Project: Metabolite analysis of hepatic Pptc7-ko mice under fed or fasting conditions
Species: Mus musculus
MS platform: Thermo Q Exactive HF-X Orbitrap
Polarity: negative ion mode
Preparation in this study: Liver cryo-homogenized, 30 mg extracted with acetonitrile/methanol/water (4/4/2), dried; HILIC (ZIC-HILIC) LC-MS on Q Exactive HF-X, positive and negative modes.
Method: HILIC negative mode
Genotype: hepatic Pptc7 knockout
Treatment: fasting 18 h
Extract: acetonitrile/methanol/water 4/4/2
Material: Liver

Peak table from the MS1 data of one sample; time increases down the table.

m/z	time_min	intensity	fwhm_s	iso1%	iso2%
130.991	7.94	1.1e6	5	-	-
288.909	7.94	7.3e5	2	-	-
79.956	7.94	6.1e5	9	-	-
144.865	7.95	4.0e6	2	-	-
235.953	7.95	3.9e6	7	-	-
217.878	7.95	3.3e6	2	-	-
146.862	7.95	2.5e6	2	-	-
171.831	7.95	2.3e6	3	-	-
194.853	7.95	1.7e6	2	-	-
187.860	7.95	1.5e6	3	-	-
626.346	7.95	1.3e6	2	30	-
244.897	7.95	1.1e6	3	-	-
170.832	7.95	1.1e6	3	-	-
225.926	7.95	1.0e6	2	24	-
126.904	7.95	9.3e5	14	-	-
223.798	7.95	9.2e5	3	-	-
296.073	7.95	7.3e5	4	-	-
243.899	7.96	5.2e6	2	-	-
189.861	7.96	5.1e6	2	-	-
191.857	7.96	4.1e6	2	-	-
216.880	7.96	2.6e6	2	-	-
219.845	7.96	2.2e6	2	-	-
245.894	7.96	2.1e6	2	-	-
602.346	7.96	2.1e6	3	32	-
135.970	7.96	1.8e6	7	-	-
203.022	7.96	1.7e6	12	-	-
256.822	7.96	1.6e6	2	-	-
221.842	7.96	1.6e6	2	-	-
193.853	7.96	1.6e6	3	-	-
218.876	7.96	1.5e6	2	-	-
253.826	7.96	1.3e6	2	-	-
258.819	7.96	1.1e6	2	-	-
261.813	7.96	8.5e5	2	-	-
528.309	7.96	6.8e5	3	-	-
153.868	7.97	3.9e6	4	-	-
201.801	7.97	2.0e6	4	-	-
172.842	7.97	1.4e6	2	-	-
206.974	7.97	1.4e6	3	-	-
193.815	7.97	1.1e6	3	-	-
174.839	7.97	1.1e6	4	-	-
168.831	7.97	6.7e5	5	-	-
210.149	7.97	6.3e5	2	-	-
186.924	7.98	4.3e6	3	-	-
164.839	7.98	3.2e6	4	-	-
135.894	7.98	2.7e6	4	-	-
269.054	7.98	1.6e6	3	-	-
258.055	7.98	1.3e6	3	-	-
132.899	7.98	1.3e6	3	-	-
175.024	7.98	1.1e6	5	-	-
261.055	7.98	8.9e5	3	-	-
143.045	7.98	7.5e5	3	-	-
174.076	7.98	7.4e5	3	-	-
271.051	7.98	6.3e5	3	-	-
159.905	7.98	4.1e6	3	-	-
192.958	7.98	2.7e6	9	-	-
166.835	7.98	1.7e6	4	-	-
158.846	7.98	1.6e6	5	-	-
137.891	7.98	8.3e5	4	-	-
215.032	7.98	7.1e5	5	-	-
226.774	7.98	6.2e5	5	-	-
619.289	7.99	1.3e6	5	24	-
556.317	7.99	8.8e5	3	-	-
152.883	7.99	6.4e5	7	-	-
506.325	7.99	6.2e5	3	-	-
118.969	8.00	2.3e6	7	-	-
112.921	8.00	1.3e6	2	-	-
554.302	8.02	3.2e6	3	30	30
504.309	8.02	1.9e6	4	25	-
168.913	8.02	1.4e6	7	-	-
144.066	8.03	2.3e6	5	-	-
94.989	8.04	3.1e6	5	-	-
530.302	8.04	2.8e6	6	26	-
112.921	8.04	2.5e6	2	-	-
96.987	8.04	1.2e6	5	-	-
170.910	8.04	9.3e5	7	-	-
187.097	8.04	8.7e5	5	-	-
116.034	8.04	8.3e5	6	-	-
172.097	8.04	7.5e5	5	-	-
134.763	8.04	6.2e5	3	-	-
132.768	8.04	6.1e5	3	-	-
142.050	8.04	3.5e6	5	7	-
117.018	8.04	3.0e6	4	-	-
145.061	8.04	2.2e6	5	-	-
96.921	8.04	2.1e6	6	-	-
146.866	8.04	1.7e6	6	-	-
144.869	8.04	1.5e6	6	-	-
139.896	8.04	1.0e6	6	-	-
171.077	8.04	9.7e5	5	-	-
131.034	8.04	8.9e5	4	-	-
145.050	8.04	6.6e5	5	-	-
158.909	8.05	5.5e6	5	2	22
108.901	8.05	1.5e6	6	-	-
110.898	8.05	1.0e6	6	-	-
114.919	8.05	8.6e5	6	-	-
151.025	8.05	7.9e5	6	-	-
152.936	8.05	7.2e5	7	-	-
232.924	8.06	3.8e6	5	-	-
286.912	8.06	3.6e6	8	-	-
130.888	8.06	2.9e6	7	13	38
128.891	8.06	2.6e6	7	-	-
288.909	8.06	1.5e6	8	-	-
602.303	8.06	1.0e6	3	32	26
297.243	8.06	9.6e5	6	19	-
212.928	8.06	6.9e5	7	-	-
194.905	8.06	6.8e5	10	-	-
118.969	8.07	2.7e6	3	-	-
138.859	8.07	2.3e6	6	-	-
578.302	8.07	1.5e6	3	23	30
599.320	8.07	1.3e6	3	31	-
176.980	8.07	1.1e6	9	-	-
211.929	8.07	1.1e6	11	-	-
528.309	8.07	9.4e5	3	32	-
194.955	8.07	8.1e5	9	-	-
124.006	8.07	6.9e5	8	-	-
71.013	8.08	5.3e6	4	-	-
119.946	8.08	4.6e6	11	-	-
135.894	8.08	4.0e6	3	-	-
145.013	8.08	3.5e6	3	-	-
254.080	8.08	2.5e6	3	-	-
135.970	8.08	2.4e6	2	-	-
201.801	8.08	2.3e6	3	-	-
159.029	8.08	2.1e6	2	-	-
191.019	8.08	2.0e6	3	-	-
558.334	8.08	1.8e6	3	32	42
258.055	8.08	1.7e6	2	-	-
256.059	8.08	1.7e6	2	-	-
115.039	8.08	1.6e6	3	-	-
124.987	8.08	1.6e6	7	-	-
83.013	8.08	1.5e6	3	-	-
186.924	8.08	1.5e6	2	-	-
166.835	8.08	1.5e6	2	-	-
602.346	8.08	1.5e6	3	26	-
121.943	8.08	1.5e6	13	-	-
137.891	8.08	1.4e6	3	-	-
188.092	8.08	1.3e6	2	-	-
191.857	8.08	1.3e6	2	-	-
85.028	8.08	1.3e6	3	-	-
193.815	8.08	1.2e6	3	-	-
261.055	8.08	1.2e6	2	-	-
88.039	8.08	1.0e6	15	-	-
146.081	8.08	1.0e6	2	-	-
335.135	8.08	8.3e5	3	-	-
137.986	8.08	8.1e5	3	-	-
114.920	8.08	7.6e5	2	-	-
256.077	8.08	6.8e5	3	-	-
202.108	8.08	6.8e5	2	-	-
153.868	8.09	4.6e6	3	-	-
84.950	8.09	4.6e6	3	-	-
226.012	8.09	4.4e6	6	-	-
155.865	8.09	3.1e6	3	-	-
171.831	8.09	2.7e6	3	-	-
172.842	8.09	1.9e6	2	-	-
174.839	8.09	1.9e6	3	-	-
120.037	8.09	1.6e6	36	-	-
189.861	8.09	1.4e6	2	-	-
228.009	8.09	1.4e6	6	-	-
114.935	8.09	1.4e6	2	-	-
170.832	8.09	8.5e5	4	-	-
224.803	8.09	8.4e5	4	-	-
258.075	8.09	7.9e5	3	-	-
115.003	8.09	7.4e5	12	-	-
96.969	8.09	7.3e5	3	-	-
226.774	8.09	7.2e5	2	-	-
157.862	8.09	6.5e5	2	-	-
194.853	8.09	6.4e5	2	-	-
190.035	8.09	6.4e5	7	-	-
508.341	8.10	4.6e6	3	32	-
192.856	8.10	4.3e6	2	-	-
506.325	8.10	1.8e6	3	29	-
144.865	8.10	1.7e6	2	-	-
98.948	8.10	1.4e6	7	-	-
187.860	8.10	1.1e6	3	-	-
146.862	8.10	1.0e6	3	-	-
217.878	8.10	9.5e5	2	-	-
243.899	8.10	7.7e5	3	-	-
126.904	8.10	7.1e5	3	-	-
283.078	8.10	7.1e5	6	-	-
556.319	8.10	7.0e5	4	-	-
173.828	8.10	6.7e5	3	-	-
580.362	8.11	4.7e6	3	32	-
269.212	8.11	1.2e6	5	20	-
223.798	8.11	9.7e5	9	-	-
130.991	8.11	9.0e5	12	-	-
140.985	8.11	8.2e5	5	-	-
271.228	8.11	8.2e5	3	-	-
292.944	8.11	7.5e5	9	-	-
221.800	8.11	7.1e5	8	-	-
225.796	8.11	6.8e5	6	-	-
141.047	8.11	6.1e5	5	-	-
504.309	8.12	5.0e6	3	22	-
619.289	8.12	1.4e6	3	31	-
85.003	8.12	1.3e6	3	-	-
116.933	8.12	8.8e5	4	-	-
143.107	8.12	6.9e5	5	-	-
112.985	8.13	3.5e6	31	4	-
114.935	8.13	2.0e6	3	-	-
281.099	8.13	1.8e6	5	10	-
127.896	8.13	1.0e6	23	-	-
636.350	8.14	1.6e6	3	33	-
557.321	8.14	1.6e6	3	-	-
